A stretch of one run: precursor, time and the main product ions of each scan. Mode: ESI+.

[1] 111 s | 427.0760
strong (>30%): 261.0279 279.0385 321.0493
medium (5-30%): 291.0378 243.0174 427.0764 201.0070 265.0228 219.0177 170.9960 189.0072 158.9964 273.0279 351.0582 237.0281 177.0064
weak (<5%): 247.0120 247.0503

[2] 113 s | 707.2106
strong (>30%): 245.0503 365.0951 425.1120
medium (5-30%): 275.0618 305.0722 335.0818 263.0597 257.0500 401.1136 383.1042
weak (<5%): 587.8206 652.0829 101.9854 144.0414 242.8540 174.1791 59.9635

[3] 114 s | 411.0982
strong (>30%): 245.0504
medium (5-30%): 263.0610 275.0612 249.0457 185.0287 305.0714 257.0503
weak (<5%): 365.0927 173.0296 215.0405 227.0397 293.0719 155.0192 203.0406 189.0244 143.0194

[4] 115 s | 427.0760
strong (>30%): 261.0279 279.0386 321.0493
medium (5-30%): 243.0174 291.0388 427.0760 265.0235 201.0072 219.0172 170.9964 189.0066 273.0278 237.0273 351.0599 177.0067
weak (<5%): 158.9967 333.0493 399.0816

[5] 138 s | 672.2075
strong (>30%): 461.1224 286.0594
medium (5-30%): 268.0485
weak (<5%): 337.2256 416.1024 444.0930 337.2619 82.8747

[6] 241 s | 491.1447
strong (>30%): 314.0656 270.0757 468.1288 406.1282
medium (5-30%): 450.1178 326.0651 268.0602 272.0914 107.0494 378.1334 364.1183 242.0814
weak (<5%): 408.1085 432.1075 286.0699 296.0552 422.1213 349.1068

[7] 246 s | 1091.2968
strong (>30%): 391.0801 231.0649 107.0494 273.0753 421.0902 147.0440 393.0977 403.0791 119.0493 275.0910
medium (5-30%): 285.0755 274.0466 409.0901 287.0547 255.0649 377.1019 123.0439 411.1076

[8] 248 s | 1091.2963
strong (>30%): 391.0805 107.0494 231.0650 273.0754 421.0907 147.0439 393.0968 275.0913 403.0802 274.0469
medium (5-30%): 119.0493 285.0755 255.0651 287.0546 411.1073 409.0916 547.1586 275.0553

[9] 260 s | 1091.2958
strong (>30%): 391.0804 107.0494 231.0650 273.0755 147.0439 421.0908 393.0972 403.0803 275.0908 119.0494
medium (5-30%): 409.0909 274.0474 287.0558 285.0752 255.0651 377.1022 123.0441 547.1605

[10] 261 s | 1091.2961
strong (>30%): 391.0800 107.0494 231.0650 273.0755 147.0441 421.0887 393.0976 119.0492 403.0797
medium (5-30%): 285.0756 275.0912 255.0641 409.0910 274.0452 287.0552 123.0441 547.1581 377.1007

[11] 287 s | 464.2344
strong (>30%): 464.2336 407.2119
medium (5-30%): 337.1587

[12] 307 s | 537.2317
strong (>30%): 537.2298
medium (5-30%): 383.1479 475.2305 337.1710 337.1378 280.0531 416.3766
weak (<5%): 54.0404

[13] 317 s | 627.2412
strong (>30%): 303.1333 233.0920
medium (5-30%): 285.1234 465.1855 447.1759 75.0609
weak (<5%): 52.0749

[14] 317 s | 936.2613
strong (>30%): 383.1486 121.0284
medium (5-30%): 351.1216 481.1169 401.1593 323.1284 521.1793 139.0394 229.0853 247.0972 167.0705
weak (<5%): 689.2568 265.0717 526.9089 404.1296 777.6514 319.0982 66.0935

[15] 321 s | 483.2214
strong (>30%): 335.0945 483.2198
medium (5-30%): 333.0788

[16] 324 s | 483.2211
strong (>30%): 335.0945 483.2198
medium (5-30%): 333.0783 385.1566
weak (<5%): 383.1486

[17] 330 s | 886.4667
strong (>30%): 267.1588 459.2731 477.2856
medium (5-30%): 193.1221 211.1327 285.1681 433.2585 385.2371 367.2260 175.1116 81.0340 267.1872
weak (<5%): 403.2495 349.2202 249.1509 111.0805 837.3060 412.8216

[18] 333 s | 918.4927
strong (>30%): 459.2732 477.2838 267.1586 385.2365
medium (5-30%): 367.2264 337.2037 337.2406 403.2461 441.2655 509.3116 567.2966 193.1225 491.3008 633.4111 337.2949 893.3143 276.3459 739.6807

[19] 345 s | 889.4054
strong (>30%): 889.4016
medium (5-30%): 663.2806 337.1688 745.8649 629.2478 337.1315 847.8025 858.7695 82.8738 775.9360 157.1541 409.3662 167.9451

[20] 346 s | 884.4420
strong (>30%): 704.3611 267.1590 475.2683 283.1537 227.1279
medium (5-30%): 195.0655 212.0920 193.1223 163.1117 686.3555 493.2770 166.0863 265.1425 374.1962 211.1320 285.1704 356.1847 406.7224

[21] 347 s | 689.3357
strong (>30%): 689.3341
medium (5-30%): 429.1724 501.2326 639.2993
weak (<5%): 431.0851

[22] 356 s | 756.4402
strong (>30%): 184.0733 459.2738 477.2852
medium (5-30%): 267.1580 385.2368 367.2263 491.3012 337.2382 403.2495 349.2155
weak (<5%): 352.4049 543.5038 133.1334 189.1117

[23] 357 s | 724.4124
strong (>30%): 267.1589 459.2733 477.2852
medium (5-30%): 193.1220 285.1693 211.1329 367.2263 385.2356 433.2592 81.0341
weak (<5%): 441.2636 341.2095 349.2172

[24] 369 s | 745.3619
strong (>30%): 745.3585 529.2245 501.2316
medium (5-30%): 573.2518 643.3301 427.1920 641.3158 385.1808 301.0906 613.3170 499.2147 323.1816 601.2891 381.1862 437.6734 465.2800 510.8009 451.0406

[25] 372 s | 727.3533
strong (>30%): 727.3487
medium (5-30%): 467.1899 501.2294 337.2483
weak (<5%): 476.3909 337.2998 593.9779 361.0419 238.2220 109.9456

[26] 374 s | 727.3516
strong (>30%): 727.3505
medium (5-30%): 501.2302 467.1883
weak (<5%): 249.1090 283.1522 305.9528 679.0610 76.0329 57.9614

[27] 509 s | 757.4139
strong (>30%): 184.0732
medium (5-30%): 757.4113 185.0767

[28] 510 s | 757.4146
strong (>30%): 184.0732
medium (5-30%): 185.0767 757.4113

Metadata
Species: Goeppertia zebrina
Instrument: Orbitrap Fusion
Material: leaf
Setting: botanical garden, adult live plants
Dataset: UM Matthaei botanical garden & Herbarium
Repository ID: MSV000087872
